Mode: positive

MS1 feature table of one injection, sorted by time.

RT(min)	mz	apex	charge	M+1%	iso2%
15.21	520.481	2.3e1	-	-	-
15.21	641.108	2.1e1	-	-	-
15.21	976.566	1.8e1	-	-	-
15.21	291.615	1.4e1	-	-	-
15.22	467.274	6.6e1	-	-	-
15.22	449.264	4.3e1	-	-	-
15.22	101.508	4.2e1	-	-	-
15.22	536.510	4.1e1	-	-	-
15.22	110.018	2.8e1	-	-	-
15.22	138.981	2.7e1	-	-	-
15.23	186.981	5.4e1	-	-	-
15.23	599.408	4.3e1	-	-	-
15.23	588.544	3.3e1	-	-	-
15.23	465.262	2.6e1	-	-	-
15.23	580.202	2.4e1	-	-	-
15.23	616.408	2.4e1	-	-	-
15.23	100.959	2.3e1	-	-	-
15.23	649.407	2.2e1	-	-	-
15.23	385.285	1.9e1	-	-	-
15.23	674.649	1.8e1	-	-	-
15.23	872.495	1.5e1	-	-	-
15.24	617.406	5.0e1	1	59	-
15.24	142.993	4.3e1	-	-	-
15.24	562.527	3.9e1	-	-	-
15.24	538.206	2.6e1	-	-	-
15.24	650.635	2.5e1	-	-	-
15.25	554.557	3.1e1	-	-	-
15.25	114.015	2.7e1	-	-	-
15.25	113.520	1.7e1	-	-	-
15.26	182.964	5.4e1	-	-	-
15.26	606.576	3.3e1	-	-	-
15.26	676.655	2.3e1	-	-	-
15.26	523.490	2.1e1	-	-	-
15.26	113.963	1.7e1	-	-	-
15.26	541.551	1.4e1	-	-	-
15.26	145.953	4.0e1	-	-	-
15.26	830.492	3.5e1	1	31	-
15.26	525.499	2.8e1	-	-	-
15.26	648.633	2.6e1	-	-	-
15.26	505.248	2.6e1	-	-	-
15.26	567.568	2.3e1	-	-	-
15.26	633.600	2.1e1	-	-	-
15.26	518.478	2.0e1	-	-	-
15.26	167.988	1.8e1	-	-	-
15.26	652.648	1.7e1	-	-	-
15.26	102.506	1.4e1	-	-	-
15.27	512.506	3.3e1	-	-	-
15.27	634.624	2.9e1	-	-	-
15.27	506.460	2.3e1	-	-	-
15.27	715.171	2.2e1	-	-	-
15.27	296.126	2.0e1	-	-	-
15.27	623.619	1.8e1	-	-	-
15.28	829.500	5.2e1	-	-	-
15.28	562.534	4.1e1	-	-	-
15.28	590.556	3.7e1	-	-	-
15.28	284.907	3.6e1	-	-	-
15.28	618.593	3.3e1	-	-	-
15.28	146.981	3.3e1	-	-	-
15.28	482.467	2.2e1	-	-	-
15.28	537.496	2.0e1	-	-	-
15.29	138.978	3.1e1	-	-	-
15.29	158.975	1.8e1	-	-	-
15.29	295.119	1.7e1	-	-	-
15.30	522.495	3.2e1	-	-	-
15.30	548.514	3.2e1	-	-	-
15.30	565.548	2.4e1	-	-	-
15.30	256.913	2.3e1	-	-	-
15.30	470.463	1.4e1	-	-	-
15.31	554.548	3.5e1	-	-	-
15.31	302.973	2.8e1	-	-	-
15.31	338.341	3.1e1	-	-	-
15.31	551.523	2.7e1	-	-	-
15.31	654.600	1.6e1	-	-	-
15.32	581.570	2.0e1	-	-	-
15.33	101.010	4.1e1	-	-	-
15.33	560.509	3.6e1	-	-	-
15.33	638.649	2.7e1	-	-	-
15.33	688.647	1.3e1	-	-	-
15.34	595.607	4.6e1	-	-	-
15.34	564.545	4.0e1	-	-	-
15.34	357.294	3.2e1	-	-	-
15.34	568.192	3.1e1	-	-	-
15.34	526.529	3.1e1	-	-	-
15.34	117.962	2.2e1	-	-	-
15.34	563.536	2.1e1	-	-	-
15.34	518.457	1.6e1	-	-	-
15.35	371.101	7.5e1	-	-	-
15.35	559.131	5.9e1	-	-	-
15.35	596.597	5.4e1	-	-	-
15.35	186.981	4.7e1	-	-	-
15.35	536.517	3.9e1	-	-	-
15.35	625.256	3.8e1	-	-	-
15.35	537.512	2.9e1	-	-	-
15.35	660.628	2.2e1	-	-	-
15.36	615.248	6.7e1	-	-	-
15.36	606.589	3.7e1	-	-	-
15.36	636.631	3.5e1	-	-	-
15.36	532.493	2.3e1	-	-	-
15.36	694.680	1.9e1	-	-	-
15.36	583.584	1.7e1	-	-	-
15.36	617.581	1.7e1	-	-	-
15.37	600.406	5.2e1	-	-	-
15.37	337.277	3.0e1	-	-	-
15.37	520.484	2.6e1	-	-	-
15.37	532.482	2.5e1	-	-	-
15.37	617.412	7.2e1	-	-	-
15.37	182.966	6.3e1	-	-	-
15.37	562.524	4.5e1	-	-	-
15.37	580.566	3.7e1	-	-	-
15.37	634.414	2.1e1	-	-	-
15.37	494.808	2.0e1	-	-	-
15.37	615.398	1.9e1	-	-	-
15.37	498.499	1.7e1	-	-	-
15.38	617.425	6.0e1	-	-	-
15.38	508.270	4.0e1	-	-	-
15.38	481.316	3.3e1	-	-	-
15.38	453.779	3.2e1	-	-	-
15.38	554.560	3.1e1	-	-	-
15.38	624.620	3.0e1	-	-	-
15.38	505.249	2.8e1	-	-	-
15.38	635.611	2.5e1	-	-	-
15.38	182.193	2.4e1	-	-	-
15.38	856.504	1.6e1	-	-	-
15.39	538.530	5.0e1	1	47	-
15.39	828.520	3.3e1	-	-	-
15.39	525.519	2.5e1	-	-	-
15.39	561.506	2.5e1	-	-	-
15.39	110.020	2.1e1	-	-	-
15.39	167.993	1.4e1	-	-	-
15.40	138.975	2.9e1	-	-	-
15.40	646.629	2.6e1	-	-	-
15.40	637.649	2.0e1	-	-	-
15.40	521.482	1.7e1	-	-	-
15.41	552.551	4.4e1	-	-	-
15.41	524.505	3.8e1	-	-	-
15.41	284.909	3.3e1	-	-	-
15.41	512.513	3.0e1	-	-	-
15.41	674.666	2.3e1	-	-	-
15.41	638.640	2.1e1	-	-	-
15.41	492.463	1.7e1	-	-	-
15.41	286.916	1.7e1	-	-	-
15.41	702.675	1.4e1	-	-	-
15.42	588.549	3.4e1	-	-	-
15.42	534.490	3.4e1	-	-	-
15.42	639.629	1.4e1	-	-	-
15.42	591.254	5.3e1	-	-	-
15.42	608.595	4.2e1	-	-	-
15.42	594.593	4.1e1	-	-	-
15.42	165.990	3.5e1	-	-	-
15.42	602.566	2.9e1	-	-	-
15.42	518.464	2.4e1	-	-	-
15.43	182.961	6.3e1	-	-	-
15.43	648.637	4.3e1	-	-	-
15.43	628.571	3.4e1	-	-	-
15.44	522.499	3.9e1	-	-	-
15.44	508.479	2.8e1	-	-	-
15.44	575.517	2.5e1	-	-	-
15.44	103.960	2.3e1	-	-	-
15.44	861.465	1.9e1	-	-	-
15.45	140.997	6.6e1	-	-	-
15.45	548.514	4.7e1	-	-	-
15.45	145.956	4.7e1	-	-	-
15.45	510.495	4.4e1	-	-	-
15.45	608.611	4.3e1	-	-	-
15.45	610.611	4.0e1	-	-	-
15.45	223.987	3.6e1	-	-	-
15.45	482.455	3.3e1	-	-	-
15.45	496.495	3.1e1	-	-	-
15.45	652.655	2.8e1	-	-	-
15.45	100.956	2.3e1	-	-	-
15.45	644.615	2.2e1	-	-	-
15.46	620.598	5.0e1	-	-	-
15.46	552.542	4.7e1	-	-	-
15.46	317.281	3.0e1	-	-	-
15.46	674.654	2.5e1	-	-	-
15.46	629.562	1.9e1	-	-	-
15.46	509.492	1.4e1	-	-	-
15.47	733.448	4.0e1	-	-	-
15.47	728.462	2.0e1	-	-	-
15.48	580.568	5.5e1	-	-	-
15.48	186.979	4.7e1	-	-	-
15.48	524.515	4.6e1	-	-	-
15.48	561.503	2.2e1	-	-	-
15.48	178.994	1.4e1	-	-	-
15.48	566.554	5.3e1	-	-	-
15.48	101.507	3.5e1	-	-	-
15.48	512.521	2.6e1	-	-	-
15.48	660.629	2.6e1	-	-	-
15.48	611.599	2.2e1	-	-	-
15.48	100.961	2.2e1	-	-	-
15.48	666.677	2.0e1	-	-	-
15.48	675.658	1.6e1	-	-	-
15.49	145.958	4.7e1	-	-	-
15.49	632.607	4.6e1	-	-	-
15.49	536.519	4.4e1	-	-	-
15.49	576.552	4.4e1	-	-	-
15.49	165.993	3.5e1	-	-	-
15.49	650.647	3.5e1	-	-	-
15.49	617.574	2.3e1	-	-	-
15.50	646.616	3.2e1	-	-	-
15.50	182.194	2.4e1	-	-	-
15.50	506.458	2.3e1	-	-	-
15.50	112.086	1.9e1	-	-	-
15.50	547.498	1.6e1	-	-	-
15.51	223.992	5.0e1	-	-	-
15.51	337.270	4.0e1	-	-	-
15.51	616.576	3.2e1	-	-	-
15.51	549.513	3.1e1	-	-	-
15.51	601.414	1.6e1	-	-	-
15.51	465.272	1.6e1	-	-	-
15.52	618.586	4.0e1	-	-	-
15.52	581.575	3.6e1	-	-	-
15.52	630.585	3.4e1	-	-	-
15.52	567.566	2.9e1	-	-	-
15.52	532.489	2.2e1	-	-	-
15.52	561.516	2.1e1	-	-	-
15.52	117.959	2.1e1	-	-	-
15.52	447.254	1.8e1	-	-	-
15.53	538.526	5.4e1	-	-	-
15.53	182.961	4.8e1	-	-	-
15.53	563.519	3.1e1	-	-	-
15.53	656.608	2.4e1	-	-	-
15.53	575.533	2.1e1	-	-	-
15.53	645.587	1.9e1	-	-	-
15.53	492.461	1.7e1	-	-	-
15.53	485.288	1.5e1	-	-	-
15.53	659.623	1.4e1	-	-	-
15.53	334.311	6.2e1	-	-	-
15.53	622.614	4.1e1	-	-	-
15.53	610.620	4.0e1	-	-	-
15.54	507.457	1.4e1	-	-	-
15.55	531.263	3.7e1	-	-	-
15.55	616.563	3.6e1	-	-	-
15.55	556.559	2.8e1	-	-	-
15.55	569.569	1.8e1	-	-	-
15.56	594.580	4.7e1	1	54	-
15.56	553.539	3.2e1	-	-	-
15.56	658.623	3.1e1	-	-	-
15.56	551.520	2.5e1	-	-	-
15.56	495.293	2.2e1	-	-	-
15.56	715.183	2.1e1	-	-	-
15.56	542.552	1.9e1	-	-	-
15.56	110.020	1.9e1	-	-	-
15.56	704.695	1.8e1	-	-	-
15.57	550.535	5.1e1	-	-	-
15.57	186.983	4.6e1	-	-	-
15.57	466.433	2.1e1	-	-	-
15.57	124.086	1.4e1	-	-	-
15.58	580.574	5.6e1	-	-	-
15.58	618.593	4.4e1	-	-	-
15.58	508.481	4.1e1	-	-	-
15.58	583.583	2.4e1	-	-	-
15.58	541.547	2.1e1	-	-	-
15.58	662.637	3.5e1	-	-	-
15.58	537.510	3.0e1	-	-	-
15.58	614.540	2.8e1	-	-	-
15.58	496.492	2.7e1	-	-	-
15.58	589.543	2.5e1	-	-	-
15.58	532.475	2.1e1	-	-	-
15.58	114.015	1.9e1	-	-	-
15.59	554.564	4.3e1	-	-	-
15.59	101.008	2.4e1	-	-	-
15.59	689.670	1.5e1	-	-	-
15.60	648.624	4.4e1	-	-	-
15.60	337.280	3.2e1	-	-	-
15.60	138.978	2.3e1	-	-	-
15.60	677.660	1.9e1	-	-	-
15.61	534.500	3.1e1	-	-	-
15.61	577.546	2.9e1	-	-	-
15.61	506.467	2.6e1	-	-	-
15.61	498.499	2.5e1	-	-	-
15.62	548.511	4.4e1	-	-	-
15.62	531.271	4.0e1	-	-	-
15.62	567.559	3.4e1	-	-	-
15.62	678.676	3.1e1	-	-	-
15.62	579.546	2.8e1	-	-	-
15.62	474.306	2.3e1	-	-	-
15.62	598.529	2.0e1	-	-	-
15.62	429.307	1.7e1	-	-	-
15.62	494.811	1.6e1	-	-	-
15.62	574.383	1.4e1	-	-	-
15.63	526.532	4.7e1	-	-	-
15.63	588.531	4.1e1	-	-	-
15.63	223.985	3.4e1	-	-	-
15.63	633.611	2.8e1	-	-	-
15.63	484.484	2.2e1	-	-	-
15.63	381.241	2.1e1	-	-	-
15.63	670.633	2.1e1	-	-	-
15.63	584.605	1.8e1	-	-	-
15.64	115.968	3.9e1	-	-	-
15.64	317.206	2.9e1	-	-	-
15.64	181.121	2.6e1	-	-	-
15.64	631.589	2.4e1	-	-	-
15.64	457.352	1.7e1	-	-	-
15.64	633.422	4.6e1	-	-	-
15.64	632.599	4.5e1	-	-	-
15.64	649.406	3.1e1	-	-	-
15.64	383.255	3.0e1	-	-	-
15.64	424.356	2.3e1	-	-	-
15.64	525.507	1.9e1	-	-	-
15.64	340.347	1.6e1	-	-	-
15.64	443.341	1.4e1	-	-	-
15.65	601.421	6.6e1	-	-	-
15.65	554.554	5.8e1	-	-	-
15.65	553.542	2.9e1	-	-	-
15.65	549.514	2.6e1	-	-	-
15.65	861.478	2.6e1	-	-	-
15.66	526.521	4.5e1	-	-	-
15.66	661.620	2.3e1	-	-	-
15.66	112.086	2.1e1	-	-	-
15.67	568.574	5.4e1	-	-	-
15.67	591.557	3.6e1	-	-	-
15.67	644.608	3.3e1	1	58	103
15.67	284.913	3.0e1	-	-	-
15.67	142.994	2.7e1	-	-	-
15.67	665.658	2.1e1	-	-	-
15.68	623.623	3.3e1	-	-	-
15.68	511.491	2.2e1	-	-	-
15.68	521.488	2.1e1	-	-	-
15.69	636.633	5.0e1	-	-	-
15.69	662.644	4.4e1	-	-	-
15.69	610.625	3.7e1	-	-	-
15.69	513.521	1.5e1	-	-	-
15.69	619.593	4.3e1	-	-	-
15.69	115.965	3.6e1	-	-	-
15.69	544.478	2.1e1	-	-	-
15.69	649.635	2.0e1	-	-	-
15.70	566.559	6.8e1	-	-	-
15.70	550.523	6.2e1	-	-	-
15.70	571.390	3.6e1	-	-	-
15.70	577.542	3.2e1	-	-	-
15.70	692.679	2.9e1	-	-	-
15.70	546.496	2.9e1	-	-	-
15.70	658.626	2.3e1	-	-	-
15.70	635.622	2.2e1	-	-	-
15.70	639.648	1.7e1	-	-	-
15.70	341.258	1.6e1	-	-	-
15.71	608.608	4.9e1	-	-	-
15.71	429.404	3.6e1	-	-	-
15.71	630.593	3.4e1	-	-	-
15.71	145.956	3.4e1	-	-	-
15.71	532.473	2.8e1	-	-	-
15.71	621.598	2.7e1	-	-	-
15.71	611.630	2.5e1	-	-	-
15.71	686.645	2.5e1	-	-	-
15.71	927.256	2.0e1	-	-	-
15.71	715.195	1.9e1	-	-	-
15.71	117.962	1.5e1	-	-	-
15.72	337.277	3.8e1	-	-	-
15.72	603.550	3.0e1	-	-	-
15.72	422.307	2.9e1	-	-	-
15.72	494.455	2.5e1	-	-	-
15.72	506.476	2.2e1	-	-	-
15.72	569.578	2.0e1	-	-	-
15.73	564.548	6.0e1	-	-	-
15.73	146.986	2.8e1	-	-	-
15.73	470.467	1.8e1	-	-	-
15.74	365.267	7.6e1	1	36	-
15.74	496.485	3.2e1	-	-	-
15.74	570.592	2.3e1	-	-	-
15.74	101.009	2.2e1	-	-	-
15.74	710.663	2.1e1	-	-	-
15.74	528.544	2.0e1	-	-	-
15.75	144.980	6.3e1	-	-	-
15.75	540.554	5.1e1	-	-	-
15.75	568.582	4.1e1	-	-	-
15.75	617.565	3.0e1	-	-	-
15.75	651.661	2.7e1	-	-	-
15.75	449.276	1.7e1	-	-	-
15.75	601.395	1.6e1	-	-	-
15.75	500.513	1.6e1	-	-	-
15.75	553.552	3.2e1	-	-	-
15.75	645.600	2.4e1	-	-	-
15.75	714.701	1.9e1	-	-	-
15.75	136.022	1.5e1	-	-	-
15.76	690.673	3.1e1	-	-	-
15.76	575.533	2.5e1	-	-	-
15.76	466.424	1.8e1	-	-	-
15.76	429.415	1.8e1	-	-	-
15.77	592.573	6.4e1	-	-	-
15.77	540.542	5.1e1	-	-	-
15.77	638.646	4.3e1	-	-	-
15.77	596.598	4.2e1	-	-	-
15.77	565.550	3.3e1	-	-	-
15.77	672.637	3.2e1	-	-	-
15.77	530.466	2.4e1	-	-	-
15.77	101.506	1.5e1	-	-	-
15.78	552.538	6.4e1	-	-	-
15.78	606.588	5.8e1	-	-	-
15.78	522.493	3.8e1	-	-	-
15.78	856.499	1.8e1	-	-	-
15.79	574.536	3.5e1	-	-	-
15.79	619.577	3.4e1	-	-	-
15.79	186.984	2.9e1	-	-	-
15.79	556.563	2.4e1	-	-	-
15.79	641.583	1.7e1	-	-	-
15.80	622.616	5.1e1	-	-	-
15.80	568.564	4.9e1	-	-	-
15.80	182.962	4.4e1	-	-	-
15.80	586.516	3.5e1	-	-	-
